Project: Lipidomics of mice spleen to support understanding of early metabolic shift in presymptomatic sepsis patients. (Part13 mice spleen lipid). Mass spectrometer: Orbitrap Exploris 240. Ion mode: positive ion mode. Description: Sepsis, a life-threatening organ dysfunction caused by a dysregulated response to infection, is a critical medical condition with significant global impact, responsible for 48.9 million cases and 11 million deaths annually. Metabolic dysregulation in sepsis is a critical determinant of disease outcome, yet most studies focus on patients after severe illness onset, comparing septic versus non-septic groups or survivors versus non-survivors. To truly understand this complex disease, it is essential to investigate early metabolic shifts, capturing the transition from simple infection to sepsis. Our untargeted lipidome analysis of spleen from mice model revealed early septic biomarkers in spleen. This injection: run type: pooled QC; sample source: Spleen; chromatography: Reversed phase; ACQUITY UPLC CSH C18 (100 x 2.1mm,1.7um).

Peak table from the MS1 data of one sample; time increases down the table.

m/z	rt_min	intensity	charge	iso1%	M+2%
821.196	9.59	1.1e6	-	-	-
300.062	9.59	9.7e5	-	-	-
745.194	9.59	7.8e5	-	-	-
227.449	9.59	7.5e5	-	-	-
869.290	9.59	6.0e5	-	-	-
865.320	9.59	5.6e5	-	-	-
798.599	9.59	5.1e5	-	-	-
954.281	9.60	6.8e6	1	88	76
947.180	9.60	2.3e6	1	85	70
931.197	9.60	1.8e6	-	-	-
845.292	9.60	1.4e6	-	-	-
429.089	9.60	1.3e6	-	-	-
822.173	9.60	1.0e6	-	-	-
1063.216	9.60	8.0e5	-	-	-
285.010	9.60	8.0e5	-	-	-
935.200	9.60	6.0e5	-	-	-
205.067	9.60	5.8e5	-	-	-
801.162	9.61	3.6e6	-	-	-
968.295	9.61	2.9e6	-	-	-
901.184	9.61	9.1e5	-	-	-
1049.201	9.61	9.0e5	-	-	-
805.160	9.61	6.3e5	-	-	-
933.203	9.62	1.8e6	-	-	-
1062.215	9.62	7.0e5	-	-	-
745.260	9.63	6.7e5	-	-	-
752.559	9.64	3.1e6	1	52	-
894.301	9.64	8.7e5	-	-	-
1000.268	9.65	6.6e6	1	89	78
1044.203	9.65	5.4e6	1	101	90
1056.331	9.65	1.4e6	1	94	82
783.638	9.65	1.3e6	1	54	-
875.180	9.65	8.0e5	1	66	-
762.547	9.65	6.7e5	-	-	-
758.570	9.65	6.6e5	-	-	-
936.306	9.67	2.5e6	1	92	75
744.259	9.67	1.2e6	-	-	-
1104.258	9.67	7.8e5	-	-	-
965.231	9.67	6.6e5	1	90	-
1028.173	9.68	2.1e6	1	92	94
1100.267	9.68	1.6e6	1	100	89
1028.298	9.68	8.3e5	1	78	78
1074.228	9.68	7.4e5	1	52	-
815.215	9.68	5.2e5	1	78	-
776.558	9.69	1.5e6	1	53	-
863.636	9.71	5.6e5	1	35	-
1149.218	9.72	6.4e5	-	-	-
1005.247	9.73	9.3e5	-	-	-
611.609	9.74	3.1e6	1	42	12
520.509	9.75	7.4e6	1	39	9
560.502	9.75	5.2e6	1	40	11
768.554	9.75	4.5e6	1	52	15
1133.202	9.75	2.5e6	1	90	59
732.590	9.75	1.1e6	1	44	-
862.632	9.75	1.0e6	-	-	-
1150.215	9.75	5.2e5	-	-	-
1132.201	9.76	2.1e6	-	-	-
576.475	9.76	1.3e6	1	49	16
980.334	9.76	8.0e5	-	-	-
1098.012	9.76	6.2e5	1	106	38
1006.246	9.76	5.7e5	-	-	-
1178.187	9.76	5.4e5	1	97	-
1160.232	9.77	3.1e6	1	107	-
778.576	9.77	9.1e5	-	-	-
727.547	9.77	5.9e5	-	-	-
1146.215	9.79	1.0e6	1	103	105
1180.189	9.79	6.3e5	-	-	-
795.609	9.79	5.9e5	-	-	-
770.606	9.80	2.5e6	1	48	13
832.583	9.81	7.0e6	1	53	21
790.560	9.81	4.9e6	1	49	-
907.242	9.81	1.0e6	1	82	-
894.553	9.81	7.0e5	1	59	-
848.557	9.82	2.0e6	1	57	22
814.535	9.82	1.3e6	1	47	-
952.301	9.82	1.0e6	1	68	80
863.253	9.83	9.3e5	-	-	-
1164.139	9.83	5.4e5	1	104	107
929.267	9.84	1.9e6	1	41	-
982.333	9.84	5.7e5	-	-	-
869.655	9.84	4.9e5	-	-	-
808.584	9.85	2.2e6	1	50	-
389.397	9.85	5.1e5	-	-	-
795.569	9.86	1.2e6	1	27	-
896.300	9.86	8.7e5	1	61	-
883.688	9.86	7.5e5	1	57	-
882.159	9.86	7.0e5	1	46	-
1085.236	9.86	6.2e5	-	-	-
824.557	9.86	5.7e5	-	-	-
877.160	9.87	4.6e6	1	87	73
895.095	9.87	1.1e6	1	80	-
424.778	9.87	7.3e5	-	-	-
899.140	9.88	2.9e6	1	82	-
895.072	9.88	1.1e6	1	90	-
1194.220	9.88	7.5e5	1	99	-
901.134	9.89	3.3e6	1	63	33
839.628	9.89	6.0e5	-	-	-
953.248	9.90	4.3e6	1	48	-
908.199	9.90	1.1e6	1	84	92
862.252	9.90	1.0e6	-	-	-
864.252	9.90	6.8e5	1	67	-
